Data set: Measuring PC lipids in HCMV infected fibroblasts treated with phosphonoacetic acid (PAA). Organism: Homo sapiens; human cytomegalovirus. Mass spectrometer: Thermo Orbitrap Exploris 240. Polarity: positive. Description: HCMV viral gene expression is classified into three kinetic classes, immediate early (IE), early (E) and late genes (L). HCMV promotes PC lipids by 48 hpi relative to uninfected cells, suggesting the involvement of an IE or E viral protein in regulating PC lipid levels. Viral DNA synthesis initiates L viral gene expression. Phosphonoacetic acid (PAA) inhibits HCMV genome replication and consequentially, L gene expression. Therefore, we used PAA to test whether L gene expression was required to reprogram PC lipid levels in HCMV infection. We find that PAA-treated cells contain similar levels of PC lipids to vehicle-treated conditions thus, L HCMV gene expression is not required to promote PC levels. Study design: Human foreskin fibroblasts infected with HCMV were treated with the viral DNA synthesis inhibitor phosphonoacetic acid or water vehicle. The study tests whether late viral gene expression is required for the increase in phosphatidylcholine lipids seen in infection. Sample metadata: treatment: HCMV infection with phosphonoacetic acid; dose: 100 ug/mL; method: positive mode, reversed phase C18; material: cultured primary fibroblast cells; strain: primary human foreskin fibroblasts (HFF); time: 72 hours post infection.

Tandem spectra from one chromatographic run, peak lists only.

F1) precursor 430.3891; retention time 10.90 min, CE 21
large (above 15% of base peak):
60.0809,158.9640
small (below 15%):
59.0263,64.9775,98.9841,129.1237,208.9532,214.7705,228.7621,266.8925,359.0287,430.3893

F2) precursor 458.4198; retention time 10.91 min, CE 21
large (above 15% of base peak):
60.9617,88.1122,90.9840,347.3852,413.9998

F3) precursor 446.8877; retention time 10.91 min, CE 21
large (above 15% of base peak):
83.0314,95.9329,149.0236,159.9340,167.0340,174.9381,207.0008,215.0422,246.8191,312.3165,339.3754,354.2499

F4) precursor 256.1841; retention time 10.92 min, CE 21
large (above 15% of base peak):
256.1840
small (below 15%):
88.0757,125.1071,157.0794,194.0092

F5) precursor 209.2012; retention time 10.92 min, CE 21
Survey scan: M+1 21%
large (above 15% of base peak):
209.2010
small (below 15%):
149.0232,167.0340

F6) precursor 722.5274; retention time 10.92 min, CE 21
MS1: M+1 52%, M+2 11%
large (above 15% of base peak):
551.3276,607.3909,663.4525,722.5264
small (below 15%):
80.9174,147.9525,202.0664,408.7022,450.4043,495.2648

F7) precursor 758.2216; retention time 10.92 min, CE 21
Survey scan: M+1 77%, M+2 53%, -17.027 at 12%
large (above 15% of base peak):
299.0616,359.0272,429.0897,758.2216
small (below 15%):
87.0118,149.0450,184.0734,188.8470,221.0849,225.0434,239.0950,281.0515,341.0177,344.9780,355.0693,415.0367,416.0336,503.1064

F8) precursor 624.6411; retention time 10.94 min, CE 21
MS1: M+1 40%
large (above 15% of base peak):
88.1121,537.5363,565.5637,624.6356
small (below 15%):
134.1645,177.8444,205.2629,225.0437,267.0016,295.1019,369.1216,478.8147,534.3232,569.3199

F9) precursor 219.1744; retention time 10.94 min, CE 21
large (above 15% of base peak):
219.1743
small (below 15%):
95.0016,206.8697

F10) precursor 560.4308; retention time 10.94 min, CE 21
large (above 15% of base peak):
104.9331,115.8394,158.9638,170.1540,194.7849,200.9137,220.8245,233.9023,255.9914,384.0511,509.7921

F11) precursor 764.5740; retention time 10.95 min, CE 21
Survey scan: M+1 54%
large (above 15% of base peak):
102.1276,764.5742
small (below 15%):
663.4543

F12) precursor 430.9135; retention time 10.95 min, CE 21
large (above 15% of base peak):
158.9641
small (below 15%):
60.0809,64.9774,98.9842,111.0075,305.2838,311.2950,368.0697,392.2969,415.0435,415.1830,430.9157

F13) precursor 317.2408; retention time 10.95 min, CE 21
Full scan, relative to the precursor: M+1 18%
large (above 15% of base peak):
102.1278

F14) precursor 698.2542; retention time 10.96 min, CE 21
large (above 15% of base peak):
74.0965,102.1279,157.9626,176.8196,192.8080,221.0844,225.0433,239.0952,271.3209,295.1033,300.0718,369.1217,400.7346,626.4698,698.2536

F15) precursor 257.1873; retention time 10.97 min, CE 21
large (above 15% of base peak):
257.1876
small (below 15%):
65.9387,141.1842,195.0127

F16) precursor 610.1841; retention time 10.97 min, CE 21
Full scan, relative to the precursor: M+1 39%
large (above 15% of base peak):
299.0612,355.0700,537.5343,610.1830
small (below 15%):
73.0467,125.8306,281.0532,311.3182,388.1736,569.7957

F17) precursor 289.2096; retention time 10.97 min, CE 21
large (above 15% of base peak):
88.1122
small (below 15%):
224.2326

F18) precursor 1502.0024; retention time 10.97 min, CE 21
large (above 15% of base peak):
203.0850,899.4800,1502.0033
small (below 15%):
189.4005,191.4705,191.6618,194.1873,278.9398,285.7115,385.9429,490.4241,514.7516,603.5355,643.1754,881.4742,942.3722,1197.3002

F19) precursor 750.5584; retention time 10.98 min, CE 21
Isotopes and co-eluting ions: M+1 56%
large (above 15% of base peak):
88.1120,750.5581
small (below 15%):
551.3268,607.3901,663.4523

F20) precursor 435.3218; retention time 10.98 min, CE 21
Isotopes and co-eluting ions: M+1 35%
large (above 15% of base peak):
57.9878,63.0639,64.0121,89.0927,119.8992,307.2706,330.9028,435.3257

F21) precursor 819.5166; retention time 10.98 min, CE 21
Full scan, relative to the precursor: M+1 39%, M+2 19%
large (above 15% of base peak):
156.1747,165.1292,205.0283,327.3485,343.3867,398.7936,445.1342,541.3799,690.9619,691.5043

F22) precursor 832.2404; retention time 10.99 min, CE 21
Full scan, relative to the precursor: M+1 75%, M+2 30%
large (above 15% of base peak):
355.0704,832.2400
small (below 15%):
170.1902,184.0722,221.0001,221.0846,225.0433,236.2628,239.0949,281.0510,299.0612,359.0287,415.0386,429.0890,564.9352,576.5687,590.2217,757.7756

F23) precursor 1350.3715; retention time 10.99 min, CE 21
large (above 15% of base peak):
149.0448,221.0843,225.0430,239.0951,281.0510,295.1035,299.0615,341.0177,355.0697,356.0703,359.0284,415.0349,429.0885,430.0888
small (below 15%):
222.0852,300.0620,360.0281,1334.3420

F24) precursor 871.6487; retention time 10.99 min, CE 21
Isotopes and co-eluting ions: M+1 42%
large (above 15% of base peak):
209.2012
small (below 15%):
93.9805,132.0823,170.8941,334.6703,343.3776,372.7276

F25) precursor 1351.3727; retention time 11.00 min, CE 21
large (above 15% of base peak):
149.0447,221.0844,225.0429,239.0948,281.0507,299.0612,300.0620,301.0584,355.0698,356.0693,357.0681,358.0681,359.0284,361.0255,429.0880,430.0881,431.0861,1337.3448

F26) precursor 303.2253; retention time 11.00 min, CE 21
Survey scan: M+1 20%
large (above 15% of base peak):
102.1277
small (below 15%):
88.1123,131.0054,192.1219

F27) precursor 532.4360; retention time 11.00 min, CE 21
large (above 15% of base peak):
77.9561,142.1227,159.0720,350.0449

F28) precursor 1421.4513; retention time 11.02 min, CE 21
large (above 15% of base peak):
299.8288,350.9697,689.1231,1304.8540

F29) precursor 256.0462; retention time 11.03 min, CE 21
large (above 15% of base peak):
194.0091,256.0459

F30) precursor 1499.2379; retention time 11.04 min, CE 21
large (above 15% of base peak):
170.1655,527.2755,603.5366,800.4078,1178.3005

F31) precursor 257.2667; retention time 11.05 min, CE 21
large (above 15% of base peak):
257.2669
small (below 15%):
67.9649,88.0371,194.0092,195.0124,196.0047

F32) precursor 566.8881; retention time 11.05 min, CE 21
large (above 15% of base peak):
72.9605,80.0163,158.9641,281.2949,282.2789,282.2982,283.2825,299.3062,300.3092,309.3255,310.3097,310.3298,311.3135,327.3352,328.3412,430.9138,439.5322,546.2910

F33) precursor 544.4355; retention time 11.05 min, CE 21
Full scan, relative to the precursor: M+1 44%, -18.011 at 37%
large (above 15% of base peak):
64.9639,73.0008,77.0500,89.1091,91.9845,114.9815,158.9639,162.1325,167.9933,168.9367,194.8505,224.0203

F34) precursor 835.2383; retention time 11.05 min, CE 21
large (above 15% of base peak):
172.1699,355.0705,357.0693,747.4916,748.4987,835.2398
small (below 15%):
96.1146,133.1311,213.9076,335.9562

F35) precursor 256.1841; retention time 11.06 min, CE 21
large (above 15% of base peak):
256.1841
small (below 15%):
88.0757,194.0093

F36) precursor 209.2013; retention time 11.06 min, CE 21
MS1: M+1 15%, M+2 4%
large (above 15% of base peak):
209.2010
small (below 15%):
149.0233,167.0339

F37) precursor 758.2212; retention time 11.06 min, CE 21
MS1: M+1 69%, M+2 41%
large (above 15% of base peak):
281.0511,299.0615,758.2214
small (below 15%):
149.0449,167.0552,184.0737,188.2415,221.0843,225.0433,239.0944,341.0172,355.0702,359.0289,363.2722,415.0365,429.0901,461.6704,503.1077

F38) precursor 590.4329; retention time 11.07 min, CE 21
large (above 15% of base peak):
102.1278,239.0234,246.9191,361.6898,371.4433,587.5189,590.4302

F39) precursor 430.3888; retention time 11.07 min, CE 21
large (above 15% of base peak):
158.9640
small (below 15%):
60.0809,64.9774,73.0469,98.9841,104.0067,106.8553,118.9447,169.0809,285.0097,430.3886

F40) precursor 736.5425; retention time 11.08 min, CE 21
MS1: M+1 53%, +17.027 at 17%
large (above 15% of base peak):
736.5426
small (below 15%):
84.9132,112.8530,160.8989,183.1950,203.0850,495.2660,551.3270,607.3914,660.1884,663.4508

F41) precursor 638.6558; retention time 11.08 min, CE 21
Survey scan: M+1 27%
large (above 15% of base peak):
102.1277,537.5351,638.6572
small (below 15%):
81.9012,89.9190,103.0698,119.0270,201.7902,239.9955,410.9510,456.1033,499.1783,565.5640,566.2971

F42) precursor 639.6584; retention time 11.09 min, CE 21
large (above 15% of base peak):
102.1277,103.1311,292.9627,329.0471,405.3191,538.5398,621.8243,623.2285,639.6564
small (below 15%):
256.9386

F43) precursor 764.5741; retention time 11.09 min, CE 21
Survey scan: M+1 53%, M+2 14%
large (above 15% of base peak):
102.1276,764.5739
small (below 15%):
607.3910,663.4537

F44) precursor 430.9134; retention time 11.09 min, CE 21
large (above 15% of base peak):
158.9641,430.9147
small (below 15%):
60.0808,64.9774,98.9841,119.0211,126.8534,391.0573

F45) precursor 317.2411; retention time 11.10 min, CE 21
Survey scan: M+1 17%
large (above 15% of base peak):
102.1276,202.0897
small (below 15%):
76.9779

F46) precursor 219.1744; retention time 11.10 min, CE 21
large (above 15% of base peak):
219.1743
small (below 15%):
55.0247,79.9924,149.1750

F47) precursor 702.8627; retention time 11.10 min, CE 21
large (above 15% of base peak):
76.8738,133.0855,152.8158,158.9639,184.0732,247.1729,430.9135

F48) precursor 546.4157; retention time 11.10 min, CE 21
large (above 15% of base peak):
118.0450,156.1380,258.0503,301.0319

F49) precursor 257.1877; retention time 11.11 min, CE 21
large (above 15% of base peak):
257.1876
small (below 15%):
80.9483,194.0092,195.0128,196.0046

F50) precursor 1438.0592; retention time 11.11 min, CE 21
large (above 15% of base peak):
421.7326,698.3745,788.0972,987.5213,1106.8474

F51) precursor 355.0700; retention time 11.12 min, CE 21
large (above 15% of base peak):
82.9450,285.0092,355.0700
small (below 15%):
64.9894,73.0468,158.9643

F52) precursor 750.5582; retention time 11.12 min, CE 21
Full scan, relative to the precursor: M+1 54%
large (above 15% of base peak):
88.1121,750.5585
small (below 15%):
551.3289,607.3901,663.4530

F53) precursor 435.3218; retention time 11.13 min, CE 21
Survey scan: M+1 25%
large (above 15% of base peak):
50.7205,52.0960,84.4120,89.7185,91.4503,114.7366,222.3099,233.2675,264.6159,289.0446,435.3253

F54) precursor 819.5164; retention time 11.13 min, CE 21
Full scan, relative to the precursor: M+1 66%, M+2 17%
large (above 15% of base peak):
110.0543,156.1384,156.1749,230.1625,290.0409,429.2417,498.0251,547.4736,548.4719,603.3619,734.7001

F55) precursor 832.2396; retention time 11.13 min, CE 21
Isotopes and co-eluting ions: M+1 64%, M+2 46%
large (above 15% of base peak):
355.0684,832.2396
small (below 15%):
149.0448,169.9948,201.1761,207.9800,221.0845,239.0943,281.0513,285.0089,295.1022,299.0623,388.9134,417.9883

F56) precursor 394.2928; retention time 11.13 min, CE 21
large (above 15% of base peak):
73.0772,132.0624,150.0267,179.8743,199.1654,209.1173,274.2626,336.9495,377.3522,381.2672,394.2986

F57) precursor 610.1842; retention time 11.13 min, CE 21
large (above 15% of base peak):
355.0694,537.5347,610.1835
small (below 15%):
114.9922,202.0898,221.0845,299.0612,453.7612,547.1948

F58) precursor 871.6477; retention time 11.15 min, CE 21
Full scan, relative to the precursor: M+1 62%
large (above 15% of base peak):
209.2012
small (below 15%):
125.1619,127.0237,177.1432,196.0209

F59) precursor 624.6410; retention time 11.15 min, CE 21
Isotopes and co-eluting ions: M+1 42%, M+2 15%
large (above 15% of base peak):
88.1121,242.1591,248.2708,513.2571,555.9041,566.5732,569.3207

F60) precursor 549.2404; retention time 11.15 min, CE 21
large (above 15% of base peak):
110.1298,176.1775,372.1084,384.9831,413.2648,482.0693,490.6585

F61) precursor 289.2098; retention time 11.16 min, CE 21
large (above 15% of base peak):
61.9652,84.1207,88.1121,127.0253,167.1817,214.9487

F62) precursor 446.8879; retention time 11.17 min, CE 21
large (above 15% of base peak):
88.1043,109.0194,149.0236,149.8087,174.9384,226.8437

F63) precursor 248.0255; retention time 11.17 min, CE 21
large (above 15% of base peak):
174.9727,248.0253
small (below 15%):
96.9582,108.0579,113.8731,126.0531,236.0952

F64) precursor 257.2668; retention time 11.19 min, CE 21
large (above 15% of base peak):
257.2669
small (below 15%):
53.0452,55.0055,70.9600,84.8735,84.9222,195.0128,196.0056,203.0857

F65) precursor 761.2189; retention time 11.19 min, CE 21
large (above 15% of base peak):
184.0733,761.2200
small (below 15%):
80.9479,158.9645,289.2174,289.2407,299.0618,352.8978,398.1807,488.8704,545.3759

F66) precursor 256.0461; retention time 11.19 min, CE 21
large (above 15% of base peak):
194.0093,256.0461
small (below 15%):
88.0757,125.1071,203.0851

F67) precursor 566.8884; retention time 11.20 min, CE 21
large (above 15% of base peak):
139.1323,158.9641,193.0419,281.2952,282.2800,282.2979,283.2819,299.3061,300.3100,309.3260,310.3109,311.3134,315.3544,327.3346,328.3409,430.9135,563.1985

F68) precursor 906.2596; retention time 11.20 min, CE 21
large (above 15% of base peak):
158.9643,197.0472,221.2161,268.1739,355.0695,404.4573,429.0890,519.5305,548.0395,560.8286,668.0446,691.4189,803.6800,906.2591

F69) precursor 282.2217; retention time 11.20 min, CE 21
large (above 15% of base peak):
282.2217
small (below 15%):
63.0940,202.0898

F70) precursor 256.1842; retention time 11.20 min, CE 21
large (above 15% of base peak):
256.1841
small (below 15%):
88.0757,125.1074,194.0093

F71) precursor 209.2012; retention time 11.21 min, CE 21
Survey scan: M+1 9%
large (above 15% of base peak):
209.2010
small (below 15%):
149.0232,167.0337

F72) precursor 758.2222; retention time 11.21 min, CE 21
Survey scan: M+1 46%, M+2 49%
large (above 15% of base peak):
299.0616,359.0296,758.2210
small (below 15%):
141.0176,149.0450,184.0733,221.0840,225.0429,239.0939,281.0509,285.1221,341.0180,355.0707,415.0358,429.0898,430.0934,503.1059,622.7080

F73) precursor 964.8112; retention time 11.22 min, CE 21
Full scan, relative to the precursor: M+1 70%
large (above 15% of base peak):
102.1277,964.8110
small (below 15%):
126.1484,171.0283,209.1270,224.8687,244.8225,633.7963

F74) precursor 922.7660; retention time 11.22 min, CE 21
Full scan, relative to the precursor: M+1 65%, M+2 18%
large (above 15% of base peak):
922.7648
small (below 15%):
197.0815,202.0898,235.7948,305.8386,423.8457
